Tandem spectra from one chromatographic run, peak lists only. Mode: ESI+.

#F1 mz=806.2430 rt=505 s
Product m/z = 804.1147,670.9358,669.9598,625.5126,594.9217,504.0872,445.1130,431.0816,430.0853,429.0888,425.1693,415.0429,414.2751,413.2615,376.0706,371.0951,360.0161,359.0311,357.0683,356.0634,355.0681,301.1371,300.0584,299.0597,298.0818,297.0771,285.0079,281.0467,268.9817,265.0435,225.0403,224.0648,223.0605,167.0563,109.1046,95.0816
relative abundance = 9,8,10,12,11,8,11,8,9,33,8,11,17,60,15,29,10,29,9,37,100,10,11,78,13,10,16,16,16,8,24,24,46,18,10,8

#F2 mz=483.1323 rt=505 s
Product m/z = 483.1309,481.2699,480.5405,397.3489,357.0704,355.0692,305.0351,302.0616,301.0597,300.0583,299.0555,290.0081,288.0085,287.0081,286.0063,285.0099,283.0457,270.0135,247.0248,241.0870,240.0926,228.0432,227.0382,226.0394,225.0435,224.0688,223.0634,222.0829,205.0711,186.0246,163.1443,149.0165,144.1364,131.0853,111.0724,101.0586
relative abundance = 100,17,7,5,16,15,7,8,52,9,20,6,6,11,7,14,6,7,5,14,14,8,26,7,35,9,7,5,5,6,6,5,5,6,6,5

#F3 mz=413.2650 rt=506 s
Product m/z = 413.2632,356.0691,355.0682,305.0133,304.0205,303.0215,302.1394,301.1397,289.0847,287.0045,286.0040,285.0071,268.9824,266.9945,264.2449,254.9955,241.2030,230.0477,205.1211,197.1159,190.0088,189.0119,181.0958,177.0876,172.0053,171.0034,156.0815,135.0760,119.0861,109.1046
relative abundance = 100,5,9,4,9,12,6,64,4,7,10,22,8,7,4,4,4,4,4,4,4,43,5,8,4,12,4,4,8,5

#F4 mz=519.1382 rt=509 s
Product m/z = 415.0401,359.0292,346.9706,345.9784,344.9746,301.0585,300.0607,299.0599,283.0274,281.0499,239.0928,227.0262,225.0402,223.0625,168.0545,167.0530,149.0412
relative abundance = 5,6,5,6,19,10,19,100,8,13,10,4,36,12,6,45,8

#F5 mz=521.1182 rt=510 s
Product m/z = 418.9993,415.0350,359.0240,344.9732,301.0582,300.0624,299.0602,283.0327,281.0498,239.0945,227.0367,226.0407,225.0409,224.0627,223.0619,207.0305,168.0542,167.0534,149.0445
relative abundance = 4,6,6,17,12,28,100,7,14,7,13,14,95,15,49,7,4,29,7

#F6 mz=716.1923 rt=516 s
Product m/z = 714.1511,597.4723,577.5204,575.5054,573.4883,536.4688,518.4881,516.4718,463.2112,461.2029,437.2124,418.9990,416.0305,359.0248,357.0405,300.0589,299.0594,280.2612,264.2570,263.2549,262.2513,251.2540,250.2520,245.2202,237.0766,223.0645,221.2273,167.0532,149.1300,147.1159
relative abundance = 5,4,7,10,6,5,5,7,6,6,4,6,6,7,6,7,8,11,6,33,100,6,10,5,5,10,6,10,4,5

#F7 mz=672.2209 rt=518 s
Product m/z = 581.0787,577.5153,576.5110,575.5014,574.4961,573.4855,493.0269,476.9933,475.9966,475.0043,460.9552,420.9937,419.9988,418.9968,400.9792,361.0294,360.0291,359.0258,357.0586,355.0692,313.2708,301.0561,299.0567,263.2358,261.2180,241.0875,239.2357,239.0918,225.0407,168.0518,167.0542,155.0110,149.0404,147.0612,135.1111,109.0965
relative abundance = 12,28,9,32,19,37,9,11,15,21,11,16,22,44,16,14,20,11,9,11,11,9,13,11,19,8,22,19,17,11,100,16,10,13,9,12

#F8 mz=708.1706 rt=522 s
Product m/z = 708.1680,495.2715,433.0825,432.0771,431.0803,430.0850,376.0757,374.0899,373.1015,371.0954,363.0230,362.0197,361.0201,360.0607,360.0314,359.0651,359.0279,358.0670,357.0632,356.0663,355.0703,304.0524,303.0564,302.0535,301.0590,300.0591,299.0579,287.0088,286.0055,285.0105,227.0409,226.0520,225.0621,224.0594,223.0613,167.0520
relative abundance = 100,3,4,6,3,3,4,4,4,3,3,6,14,4,5,7,10,14,22,11,13,3,4,6,11,19,13,5,3,7,4,4,8,7,12,6

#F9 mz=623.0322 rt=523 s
Product m/z = 623.0312,558.0157,541.0083,540.0057,478.9897,477.9877,475.9933,457.9790,455.9856,415.9709,413.9765,395.9628,393.9689,373.9627,353.9532,351.9582,331.9516,291.9377,290.9273,289.9406,125.9895
relative abundance = 100,34,12,98,5,40,23,6,21,15,15,4,23,6,5,9,12,4,5,7,4

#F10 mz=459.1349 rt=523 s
Product m/z = 299.0677,240.0870,239.0966,239.0707,238.0780,237.0777,225.0448,224.0568,223.0639,181.0670,171.0106,169.0527,167.0541
relative abundance = 13,4,16,5,28,100,7,5,10,8,12,5,19

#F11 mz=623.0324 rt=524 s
Product m/z = 623.0326,558.0159,541.0082,540.0053,478.9854,477.9888,475.9933,457.9833,455.9876,415.9710,413.9756,395.9654,393.9696,373.9643,353.9551,351.9575,331.9521,329.9562,311.9485,291.9379,290.9253,289.9427,287.9449,269.9343
relative abundance = 93,34,11,100,5,38,24,7,20,14,14,5,22,4,5,9,11,5,4,4,5,6,4,4

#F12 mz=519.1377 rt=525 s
Product m/z = 419.0087,360.0306,360.0025,359.0290,346.9690,345.9782,344.9740,342.9984,341.0190,326.9639,302.0603,301.0586,300.0602,299.0607,285.0112,284.0341,283.0280,281.0494,239.0922,227.0201,226.0410,225.0399,223.0634,168.0552,167.0529,149.0406
relative abundance = 5,13,5,33,7,19,43,7,7,5,5,5,33,100,6,6,12,13,16,4,8,32,6,16,75,13

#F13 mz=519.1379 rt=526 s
Product m/z = 416.0397,415.0367,399.0121,361.0264,360.0309,359.0276,355.0658,347.9846,346.9725,345.9736,344.9752,342.9918,341.0201,326.9725,303.0214,301.0629,300.0622,299.0607,283.0299,281.0492,266.9929,239.0928,225.0403,223.0558,221.0827,169.0524,168.0566,167.0539,150.0524,149.0954,149.0403
relative abundance = 4,11,4,14,15,31,5,5,6,12,23,9,11,5,5,9,28,100,18,13,4,16,23,6,5,6,10,71,5,5,16

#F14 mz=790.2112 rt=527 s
Product m/z = 681.3828,577.5138,481.2730,480.9759,475.0015,419.0066,401.2139,335.2548,313.2352,301.0587,299.0631,261.2193,223.0632,201.1079,198.9722,186.0725,184.0714,147.0664
relative abundance = 6,4,8,5,5,4,7,25,17,4,6,7,4,8,6,5,100,5

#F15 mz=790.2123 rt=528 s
Product m/z = 577.5111,401.2139,335.2542,313.2383,299.0514,223.0627,198.9693,185.0737,184.0713
relative abundance = 6,4,8,5,4,6,6,14,100

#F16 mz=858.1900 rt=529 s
Product m/z = 858.1932,856.2085,855.2098,433.0959,432.0845,431.0898,430.0892,375.0833,374.0949,373.0980,363.0224,362.0314,361.0299,360.0206,359.0694,359.0288,358.0659,357.0708,356.0739,355.0694,343.0156,305.0232,302.0577,301.0607,300.0573,299.0689,297.0860,285.0044,268.9952,226.0370,225.0428,224.0647,223.0616,184.0720,169.0529,167.0509
relative abundance = 100,75,48,5,5,10,6,6,6,9,6,8,14,12,11,14,9,23,12,18,5,5,5,15,12,7,6,9,5,7,7,8,10,6,7,6

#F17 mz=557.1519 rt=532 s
Product m/z = 557.1514,376.0761,375.0754,372.1021,362.0277,361.0247,359.0277,358.0710,357.0686,356.0688,355.0721,344.0067,305.0140,304.0230,303.0561,303.0203,302.0587,301.0580,300.0601,299.0606,297.0901,288.0087,287.0066,286.0107,285.0105,283.0439,281.0518,241.0898,240.0926,239.0944,227.0375,226.0437,225.0398,224.0632,223.0623,159.1101
relative abundance = 100,3,3,3,3,5,5,5,17,10,5,2,4,3,4,4,5,26,12,15,3,4,8,6,8,5,2,4,3,4,17,9,21,7,12,2

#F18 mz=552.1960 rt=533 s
Product m/z = 550.6277,429.0828,374.0842,373.0746,371.0968,361.0285,360.0299,359.0263,357.0645,356.0682,355.0703,341.0209,304.0199,303.0181,301.0558,300.0583,299.0600,287.0049,286.0070,285.0072,283.0340,281.0534,266.9941,240.0949,239.0928,227.0208,226.0422,225.0415,224.0604,223.0619,167.0558
relative abundance = 29,4,6,13,6,5,6,27,10,18,59,5,6,23,13,27,100,9,9,47,5,13,10,4,26,8,18,89,14,72,12

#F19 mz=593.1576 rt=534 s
Product m/z = 419.9938,418.9929,400.9851,373.0793,357.0645,356.0690,355.0685,344.9759,304.0189,303.0188,301.0586,300.0609,299.0604,287.0062,286.0086,285.0083,283.0294,281.0493,268.9786,266.9981,241.0902,240.0938,239.0930,225.0413,223.0617,221.0821,167.0535,149.0430
relative abundance = 8,24,6,8,12,27,79,10,7,24,9,21,100,10,16,84,7,10,6,13,5,14,58,36,16,6,37,7

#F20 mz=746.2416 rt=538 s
Product m/z = 594.1268,593.1197,577.5213,573.5021,564.0813,563.0734,550.0426,494.0127,493.0138,476.0004,475.0132,420.9928,420.0089,418.9937,415.0357,361.0233,360.0210,359.0240,356.0637,355.0646,346.9697,345.9774,344.9756,313.2761,300.0617,299.0602,240.0928,239.0948,225.0410,221.0839,195.0016,170.0526,169.0508,167.0550,149.0454,133.0797
relative abundance = 16,25,34,11,17,14,13,12,15,18,22,12,30,42,12,17,11,32,12,43,13,12,15,17,27,34,19,69,28,12,100,11,15,65,26,15

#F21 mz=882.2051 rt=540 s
Product m/z = 772.0912,771.0693,745.0448,701.0328,684.9952,684.0093,683.0011,669.9540,657.9845,654.9006,612.9470,611.9893,609.9691,608.9807,607.2434,598.9406,597.9448,596.9481,595.9356,594.9425,578.5199,577.5142,534.9711,478.9627,461.9514,420.9968,418.9973,344.9771,300.0547,299.0611,240.0918,239.0936,221.0828,168.0558,167.0549,149.0443
relative abundance = 17,14,15,12,23,18,25,20,12,11,22,13,21,24,13,13,21,34,45,45,12,13,17,21,13,15,22,14,15,34,17,38,14,18,100,13

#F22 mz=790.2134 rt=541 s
Product m/z = 790.2217,596.9517,594.9358,577.5607,577.5272,575.5065,491.0583,490.0461,489.0476,478.9497,420.9977,419.9933,419.0092,415.0292,356.0651,355.0688,313.2827,304.0244,299.0612,285.0034,251.0424,240.0986,239.0865,238.0760,237.0759,225.0420,223.0637,198.9751,185.0748,184.0705,176.9890,168.0541,167.0551,151.0669,149.1288,118.0826
relative abundance = 9,7,12,9,8,9,8,9,11,9,7,8,17,7,14,45,7,7,22,12,8,8,7,14,24,18,24,9,26,100,7,13,24,8,14,9

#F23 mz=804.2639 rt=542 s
Product m/z = 544.1130,542.1169,541.1215,504.1117,468.1061,467.1028,445.1221,431.0868,430.0868,429.0871,416.0359,415.0372,373.0819,372.1016,371.1006,361.0250,360.0296,359.0256,357.0648,356.0708,355.0706,344.9749,341.0119,303.0210,301.0597,300.0626,299.0605,297.0792,285.0102,281.0511,239.0952,225.0417,224.0609,223.0639,167.0539,149.0432
relative abundance = 6,8,23,6,6,15,7,10,10,26,9,10,12,11,31,21,22,62,21,36,100,7,7,10,10,22,84,11,18,11,24,26,7,36,32,7

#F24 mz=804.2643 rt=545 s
Product m/z = 542.1208,541.1229,534.9618,494.0136,467.1052,445.1247,431.0864,429.0833,418.9902,416.0323,415.0360,372.0938,371.1028,361.0343,360.0258,359.0289,357.0644,356.0691,355.0676,344.9730,304.0184,303.0183,301.0616,300.0642,299.0608,286.0041,285.0055,281.0476,239.0902,225.0417,224.0632,223.0602,168.0546,167.0538,149.0420,132.1020
relative abundance = 16,15,10,10,15,14,9,17,10,9,11,11,26,11,33,54,18,43,100,10,11,14,9,14,54,11,37,11,14,27,14,27,14,55,18,25

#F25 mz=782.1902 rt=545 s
Product m/z = 782.1911,432.0844,431.0839,430.0899,429.0871,375.0778,374.0959,373.0938,371.1035,363.0226,362.0291,361.0256,360.0291,359.0698,359.0268,358.0656,357.0671,356.0697,355.0688,303.0522,302.0638,301.0610,300.0595,299.0605,297.0778,287.0060,286.0114,285.0107,241.0912,227.0415,225.0470,224.0635,223.0633,184.0726,167.0550,149.0454
relative abundance = 100,5,9,4,4,6,7,8,4,6,6,18,12,8,11,16,35,25,27,5,7,27,15,22,4,4,5,10,4,5,7,4,13,9,7,4

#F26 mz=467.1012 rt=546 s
Product m/z = 467.1026,465.2298,362.0262,361.0344,360.0277,359.0187,345.9892,343.0231,342.0305,324.9824,304.0554,301.0652,285.0218,267.9955,261.2900,249.0159,227.0446,226.0428,225.0564,223.0607,203.0627,182.1540,171.0649,169.0572,167.0548,161.1315,135.1153,102.0886,98.0673,95.0839
relative abundance = 100,2,3,3,1,1,1,2,1,1,1,1,1,1,1,1,1,1,1,2,1,1,1,1,3,1,1,1,1,2

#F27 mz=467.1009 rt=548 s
Product m/z = 467.0997,447.4518,439.7732,431.0866,362.0218,361.0294,359.0289,339.3394,337.1674,313.2088,310.3098,301.0678,300.0575,299.3491,270.9676,251.0804,239.1398,236.1308,226.0397,225.0379,224.0616,207.0302,194.0922,190.1622,184.9846,173.1350,170.0572,169.0505,168.0544,167.0534,153.0907,107.0805
relative abundance = 100,3,2,2,2,5,2,1,1,1,2,2,2,2,1,2,1,2,2,3,1,1,2,2,2,2,2,2,4,3,1,1

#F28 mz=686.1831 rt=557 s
Product m/z = 430.0887,429.0871,373.0815,371.1003,361.0237,360.0294,359.0276,357.0671,356.0694,355.0684,303.0195,301.0585,300.0608,299.0601,297.0819,286.0085,285.0082,281.0500,227.0310,226.0407,225.0414,224.0630,223.0620,167.0524
relative abundance = 6,16,9,13,4,6,22,14,28,82,6,12,22,100,13,6,24,10,4,9,49,12,77,5

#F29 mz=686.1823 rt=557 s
Product m/z = 430.0883,429.0868,373.0818,372.1021,371.0997,360.0258,359.0270,357.0665,356.0695,355.0684,303.0178,301.0578,300.0607,299.0600,297.0805,286.0077,285.0078,281.0493,227.0340,226.0417,225.0413,224.0624,223.0619,167.0538
relative abundance = 7,14,8,4,12,6,22,13,27,79,7,12,25,100,10,5,23,10,4,8,46,15,75,5

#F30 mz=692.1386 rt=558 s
Product m/z = 692.1378,432.0853,431.0883,376.0824,375.0789,373.0956,361.0258,360.0656,360.0288,359.0689,359.0349,358.0659,357.0653,356.0697,355.0677,303.0562,302.0588,301.0570,300.0602,299.0618,298.0814,288.0088,287.0070,286.0114,285.0067,283.0472,228.0367,227.0400,226.0440,225.0453,224.0626,223.0621
relative abundance = 100,2,2,1,1,1,3,1,1,2,1,6,7,5,5,1,3,11,6,6,1,1,2,1,2,1,1,3,3,6,4,7

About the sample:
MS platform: maXis
Run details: run type: blank; method: C18 reversed phase LC, maXis Q-TOF, ESI positive
Study: 3D Atta texana fungus garden deconstruction - raw data
Accession: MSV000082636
